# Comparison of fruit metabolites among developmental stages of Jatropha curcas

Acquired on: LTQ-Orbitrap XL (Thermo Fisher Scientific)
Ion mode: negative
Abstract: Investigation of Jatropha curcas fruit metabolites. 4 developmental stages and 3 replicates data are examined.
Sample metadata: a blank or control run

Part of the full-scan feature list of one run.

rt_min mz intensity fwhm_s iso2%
1.10 364.892 5.0e4 36 -
1.10 128.960 3.0e4 34 -
1.13 314.949 6.6e4 14 -
1.13 577.050 5.1e4 32 -
1.13 577.213 3.9e4 21 -
1.16 254.938 4.9e4 12 -
1.16 350.104 4.4e4 7 -
1.16 592.049 4.2e4 46 -
1.16 146.939 3.2e4 11 -
1.19 577.155 4.9e4 25 -
1.19 256.955 4.3e4 23 -
1.19 417.092 3.3e4 16 -
1.22 649.365 3.9e4 43 -
1.22 188.679 3.1e4 21 -
1.25 577.067 6.2e4 20 -
1.25 1136.660 4.4e4 25 -
1.28 577.079 5.6e4 27 -
1.28 129.056 3.2e4 18 -
1.31 199.152 6.9e4 7 -
1.34 207.931 4.6e4 62 -
1.34 715.221 4.0e4 7 -
1.34 792.321 3.1e4 16 -
1.40 348.090 6.2e4 53 -
1.40 1099.679 4.7e4 100 -
1.46 577.060 4.3e4 11 -
1.46 305.115 4.1e4 28 -
1.49 892.315 5.1e4 52 -
1.49 577.108 4.5e4 12 -
1.52 577.193 4.5e4 21 -
1.55 432.063 3.2e4 20 -
1.58 198.074 3.1e4 32 -
1.58 409.890 3.0e4 14 -
1.61 146.939 4.0e4 20 -
1.64 577.099 4.0e4 28 -
1.64 412.101 3.7e4 50 -
1.64 185.001 3.5e4 21 -
1.70 577.037 4.7e4 25 -
1.72 1041.603 4.3e4 18 -
1.75 1162.678 4.4e4 28 -
1.78 676.383 4.0e4 18 -
1.78 304.101 3.3e4 44 -
1.84 577.318 6.8e4 11 -
1.93 577.223 5.8e4 21 -
1.93 199.138 2.9e4 30 -
1.99 223.959 5.5e4 39 -
1.99 577.054 4.8e4 23 -
1.99 482.081 4.4e4 37 -
1.99 592.049 3.8e4 32 -
1.99 447.082 3.3e4 16 -
2.02 256.935 4.6e4 32 -
2.02 146.939 4.3e4 21 -
2.02 220.966 3.8e4 12 -
2.05 206.973 6.9e4 78 -
2.05 364.892 3.1e4 18 -
2.08 577.125 5.7e4 28 -
2.08 254.939 5.1e4 41 -
2.08 348.109 4.5e4 27 -
2.08 207.931 4.5e4 80 -
2.11 649.364 3.1e4 20 -
2.14 964.502 3.6e4 14 -
2.17 1136.660 4.1e4 80 -
2.17 252.997 3.6e4 12 -
2.26 577.236 3.9e4 41 -
2.26 829.315 3.0e4 12 -
2.29 285.908 3.9e4 28 -
2.32 316.939 5.0e4 32 -
2.32 188.681 3.3e4 78 -
2.35 1162.675 4.2e4 16 -
2.35 577.307 4.2e4 21 -
2.35 194.918 3.7e4 62 -
2.35 304.101 2.9e4 18 -
2.41 196.915 3.1e4 18 -
2.44 199.122 6.7e4 11 -
2.47 348.095 7.0e4 52 -
2.49 715.222 4.6e4 20 -
2.49 592.049 4.2e4 14 -
2.55 198.047 2.9e4 11 -
2.58 577.572 4.4e4 21 -
2.61 577.460 6.0e4 23 -
2.64 199.119 7.0e4 18 -
2.64 1162.676 3.6e4 18 -
2.67 577.417 6.4e4 20 -
2.73 577.266 4.6e4 16 -
2.73 364.892 4.3e4 11 -
2.76 199.114 6.9e4 20 -
2.76 288.946 3.8e4 20 -
2.79 305.115 5.6e4 82 -
2.79 198.041 4.0e4 20 -
2.82 1181.435 5.6e4 18 -
2.82 866.299 3.3e4 23 -
2.85 577.506 5.9e4 18 -
2.85 577.555 4.4e4 18 -
2.85 1041.609 4.0e4 39 -
2.85 577.540 3.5e4 16 -
2.94 878.333 4.2e4 20 -
3.12 577.130 4.0e4 11 -
3.15 146.939 3.8e4 27 -
3.18 348.094 7.0e4 11 -
3.18 577.307 6.8e4 16 -
3.18 649.365 4.3e4 34 -
3.18 577.223 4.2e4 16 -
3.21 1136.660 3.7e4 28 -
3.21 288.946 3.6e4 23 -
3.27 348.109 4.3e4 20 -
3.30 412.101 3.7e4 36 -
3.30 285.908 3.3e4 36 -
3.32 254.938 4.9e4 48 -
3.32 577.245 3.2e4 14 -
3.32 198.033 2.9e4 20 -
3.35 577.280 4.3e4 27 -
3.38 256.935 3.7e4 28 -
3.44 1162.675 3.7e4 36 -
3.47 1042.610 3.5e4 14 -
3.50 720.196 4.1e4 30 -
3.56 348.093 5.4e4 7 -
3.56 927.287 3.4e4 39 -
3.59 577.270 4.0e4 18 -
3.62 592.049 5.2e4 107 -
3.62 715.221 5.2e4 137 -
3.62 878.333 3.8e4 36 -
3.62 649.365 3.8e4 12 -
3.62 1100.680 3.3e4 28 -
3.65 577.122 4.9e4 28 -
3.68 316.947 3.8e4 41 -
3.68 510.076 3.0e4 16 -
3.71 447.081 5.0e4 28 -
3.71 577.173 4.0e4 28 -
3.74 348.095 7.1e4 12 -
3.74 1136.660 3.9e4 18 -
3.77 964.506 4.5e4 75 -
3.77 417.093 4.1e4 14 -
3.77 198.026 2.8e4 7 -
3.83 577.066 4.1e4 21 -
3.83 288.946 3.1e4 12 -
3.86 577.158 6.0e4 7 -
3.86 318.936 3.7e4 21 -
3.86 304.101 3.6e4 30 -
3.86 252.996 3.4e4 52 -
3.89 577.138 5.1e4 28 -
3.89 146.938 3.9e4 20 -
3.92 254.938 4.4e4 44 -
3.92 137.009 3.8e4 23 -
3.98 412.100 4.3e4 27 -
3.98 482.081 2.9e4 14 -
4.07 577.372 4.5e4 20 -
4.10 366.112 5.0e4 64 -
4.10 1100.683 3.9e4 11 -
4.13 1136.660 4.5e4 44 -
4.15 188.703 5.2e4 373 -
4.15 314.949 4.8e4 132 -
4.15 364.892 4.2e4 80 -
4.18 878.333 3.2e4 23 -
4.21 194.917 3.4e4 18 -
4.24 348.090 5.7e4 20 -
4.27 577.188 6.4e4 32 -
4.30 577.260 4.1e4 30 -
4.30 577.228 3.8e4 9 -
4.33 288.946 4.2e4 36 -
4.39 577.407 6.9e4 12 -
4.42 267.968 5.8e4 41 -
4.42 412.100 3.2e4 37 -
4.42 792.049 3.1e4 14 -
4.48 220.966 3.3e4 30 -
4.51 348.109 5.4e4 52 -
4.51 878.333 4.4e4 34 -
4.51 385.081 4.4e4 11 -
4.54 577.626 5.3e4 12 -
4.57 892.315 4.5e4 71 -
4.57 649.365 4.4e4 23 -
4.57 577.549 3.5e4 12 -
4.57 1163.679 3.5e4 28 -
4.60 577.583 5.3e4 16 -
4.60 318.935 3.8e4 18 -
4.60 447.082 3.3e4 28 -
4.63 836.357 6.3e4 69 -
4.63 577.507 5.1e4 36 -
4.63 829.316 3.5e4 12 -
4.66 305.115 4.7e4 52 -
4.66 577.361 2.8e4 18 -
4.72 577.461 5.7e4 16 -
4.72 158.978 5.3e4 9 -
4.72 348.089 5.1e4 18 -
4.75 364.892 6.0e4 18 -
4.75 577.298 4.2e4 9 -
4.75 1163.676 3.0e4 18 -
4.78 146.938 3.5e4 36 -
4.81 577.390 5.7e4 9 -
4.84 577.547 4.3e4 36 -
4.87 577.240 4.6e4 11 -
4.90 1099.677 5.3e4 21 -
4.90 577.444 4.3e4 20 -
4.90 185.001 3.2e4 28 -
4.92 577.470 5.4e4 28 -
4.98 199.072 7.0e4 12 -
4.98 254.938 4.0e4 28 -
4.98 304.100 3.6e4 44 -
5.04 720.196 3.6e4 9 -
5.07 350.108 6.6e4 39 -
5.07 188.680 3.0e4 20 -
5.10 1162.675 5.1e4 32 -
5.10 577.533 3.9e4 11 -
5.13 366.112 5.6e4 12 -
5.13 409.889 3.5e4 20 -
5.16 1136.657 6.0e4 21 -
5.16 577.386 4.6e4 12 -
5.19 385.082 3.9e4 21 -
5.25 577.459 3.5e4 16 -
5.28 1041.606 4.5e4 14 -
5.31 406.060 6.8e4 12 -
5.31 660.037 6.3e4 9 -
5.31 197.963 4.7e4 7 -
5.34 726.027 6.8e4 7 -
5.34 1213.671 6.6e4 12 -
5.34 1246.416 6.4e4 9 -
5.34 102.957 6.2e4 11 -
5.34 129.976 5.8e4 9 -
5.34 303.913 5.5e4 11 -
5.34 326.903 4.4e4 7 -
5.34 242.943 3.6e4 9 -
5.34 468.051 3.3e4 12 -
5.37 371.900 6.3e4 7 -
5.37 577.169 4.2e4 14 -
5.40 432.063 6.4e4 12 -
5.43 577.254 3.5e4 18 -
5.46 199.065 7.1e4 14 -
5.46 577.338 5.1e4 14 -
5.46 348.094 4.3e4 7 -
5.49 577.321 4.2e4 14 -
5.49 577.354 4.2e4 9 -
5.49 1163.678 3.3e4 16 -
5.52 577.308 5.9e4 27 -
5.52 577.405 4.0e4 20 -
5.55 577.449 5.6e4 28 -
5.55 305.115 5.3e4 36 -
5.55 577.370 4.7e4 12 -
5.58 715.221 4.4e4 30 -
5.58 207.931 3.9e4 25 -
5.58 197.998 3.2e4 25 -
5.61 350.108 6.0e4 11 -
5.61 577.478 3.7e4 14 -
5.61 964.506 3.1e4 12 -
5.64 577.500 4.7e4 37 -
5.64 577.433 4.0e4 39 -
5.67 348.094 6.1e4 20 -
5.67 364.892 4.9e4 21 -
5.67 283.954 4.8e4 18 -
5.67 129.056 3.2e4 12 -
5.69 1162.674 4.7e4 21 -
5.72 478.059 4.7e4 25 -
5.72 348.089 4.5e4 37 -
5.72 1181.435 3.3e4 28 -
5.75 700.209 4.1e4 27 -
5.78 511.034 4.7e4 23 -
5.78 1099.676 3.9e4 57 -
5.84 349.098 6.6e4 20 -
5.84 316.947 5.7e4 14 -
5.84 304.100 3.1e4 16 -
5.87 577.463 5.5e4 16 -
5.87 383.797 5.1e4 11 -
5.87 964.503 4.0e4 46 -
5.87 412.100 3.3e4 21 -
5.90 197.994 3.4e4 16 -
5.93 218.966 5.0e4 27 -
5.96 381.800 6.9e4 14 -
5.96 379.803 6.8e4 11 -
5.96 220.966 4.0e4 28 -
6.02 510.940 4.9e4 16 -
6.05 528.164 4.1e4 7 -
6.05 1162.675 3.3e4 11 -
6.08 577.534 4.6e4 27 -
6.08 577.630 4.1e4 9 -
6.08 1197.648 2.9e4 28 -
6.17 592.049 4.5e4 71 -
6.23 577.382 3.6e4 16 -
6.26 288.946 4.3e4 44 -
6.29 892.314 4.9e4 66 -
6.29 577.360 4.7e4 14 -
6.29 128.959 3.5e4 14 -
6.29 577.402 3.3e4 21 -
6.32 188.685 3.8e4 75 -
6.35 412.100 3.0e4 16 -
6.38 366.112 4.4e4 84 -
6.38 577.606 4.1e4 53 -
6.44 478.059 5.3e4 55 -
6.44 577.567 4.7e4 27 -
6.44 197.989 3.5e4 46 -
6.55 577.347 5.5e4 12 -
6.55 348.088 4.6e4 12 -
6.55 220.966 4.3e4 43 -
6.55 285.908 3.7e4 21 -
6.55 411.886 3.4e4 11 -
6.55 137.009 3.3e4 20 -
6.58 409.889 3.2e4 25 -
6.61 661.389 3.8e4 12 -
6.61 577.412 2.9e4 12 -
6.64 348.109 6.8e4 62 -
6.64 218.966 4.2e4 18 -
6.64 927.285 4.1e4 39 -
6.67 199.048 7.0e4 30 -
6.70 146.938 3.5e4 37 -
6.79 178.978 3.9e4 85 -
6.85 207.931 5.4e4 36 -
6.85 128.959 3.4e4 16 -
6.91 1099.677 4.9e4 75 -
6.94 447.081 5.4e4 18 -
6.97 417.092 3.0e4 11 -
7.00 577.333 4.4e4 11 -
7.00 1100.681 4.1e4 87 -
7.03 577.483 7.0e4 16 -
7.03 288.946 5.7e4 78 -
7.03 188.717 5.0e4 473 -
7.06 348.089 4.8e4 21 -
7.06 219.845 3.1e4 12 -
7.12 206.972 7.1e4 30 -
7.15 267.967 5.8e4 73 -
7.18 577.557 5.6e4 16 -
7.21 144.992 4.3e4 28 -
7.21 866.299 4.0e4 52 -
7.24 129.056 3.9e4 16 -
7.30 256.935 4.9e4 101 -
7.30 577.543 4.2e4 21 -
7.32 927.291 3.0e4 16 -
7.35 1181.435 6.0e4 45 -
7.35 715.221 5.5e4 114 -
7.35 720.196 5.1e4 59 -
7.35 577.498 4.0e4 16 -
7.38 964.503 6.2e4 50 -
7.38 366.889 3.1e4 11 -
7.38 364.892 3.1e4 29 -
7.44 316.946 5.3e4 30 -
7.44 220.965 3.1e4 69 -
7.47 188.706 5.2e4 852 -
7.47 348.088 4.9e4 36 -
7.50 482.081 3.7e4 36 -
7.53 1197.647 4.4e4 25 -
7.53 577.195 4.0e4 14 -
7.53 1163.676 3.0e4 21 -
7.56 314.949 7.1e4 50 -
7.56 188.681 2.9e4 52 -
7.59 577.497 2.9e4 12 -
7.62 349.098 5.7e4 14 -
7.62 577.438 4.9e4 62 -
7.62 577.255 4.7e4 11 -
7.65 207.931 4.8e4 23 -
7.65 318.935 3.6e4 11 -
7.68 305.115 6.1e4 126 -
7.71 1136.658 5.3e4 128 -
7.71 304.099 5.1e4 14 -
7.74 197.978 2.8e4 18 -
7.77 412.100 4.9e4 66 -
7.77 577.397 4.5e4 64 -
7.77 577.460 3.9e4 18 -
7.98 188.706 5.1e4 818 -
7.98 577.377 4.9e4 12 -
8.01 478.059 4.9e4 85 -
8.01 927.283 3.4e4 36 -
8.04 649.364 4.4e4 73 -
8.04 577.237 4.2e4 9 -
8.07 366.112 4.9e4 52 -
8.07 592.049 4.0e4 48 -
8.07 927.296 3.8e4 11 -
8.07 878.333 3.7e4 28 -
8.07 364.892 2.8e4 25 -
8.10 199.033 6.5e4 39 -
8.13 207.931 4.5e4 44 -
8.13 577.456 3.1e4 9 -
8.13 129.056 2.9e4 14 -
8.13 445.092 2.9e4 12 -
8.16 577.384 5.8e4 11 -
8.16 577.364 5.6e4 12 -
8.16 206.972 5.2e4 37 -
8.16 185.001 3.5e4 23 -
8.19 128.959 3.4e4 21 -
8.19 577.478 3.0e4 7 -
8.30 349.098 6.9e4 76 -
8.30 1162.675 4.7e4 217 -
8.30 188.740 3.1e4 16 -
8.33 577.333 5.6e4 14 -
8.36 1041.607 4.5e4 57 -
8.36 218.966 4.2e4 18 -
8.36 577.151 3.4e4 27 -
8.42 348.110 3.3e4 14 -
8.45 577.290 5.1e4 18 -
8.51 252.996 4.8e4 53 -
8.54 577.429 3.6e4 30 -
8.54 866.300 3.2e4 16 -
8.54 137.009 3.2e4 12 -
8.57 878.332 4.6e4 9 -
8.57 577.141 3.5e4 20 -
8.57 222.964 3.5e4 30 -
8.57 577.303 3.4e4 14 -
8.60 592.049 4.5e4 52 -
8.60 207.056 3.8e4 18 -
8.66 304.100 3.5e4 16 -
8.69 715.221 3.5e4 52 -
8.72 577.356 4.1e4 44 -
8.75 348.090 5.5e4 20 -
8.75 199.027 3.4e4 9 -
8.78 1181.432 3.9e4 21 -
8.81 892.314 4.9e4 78 -
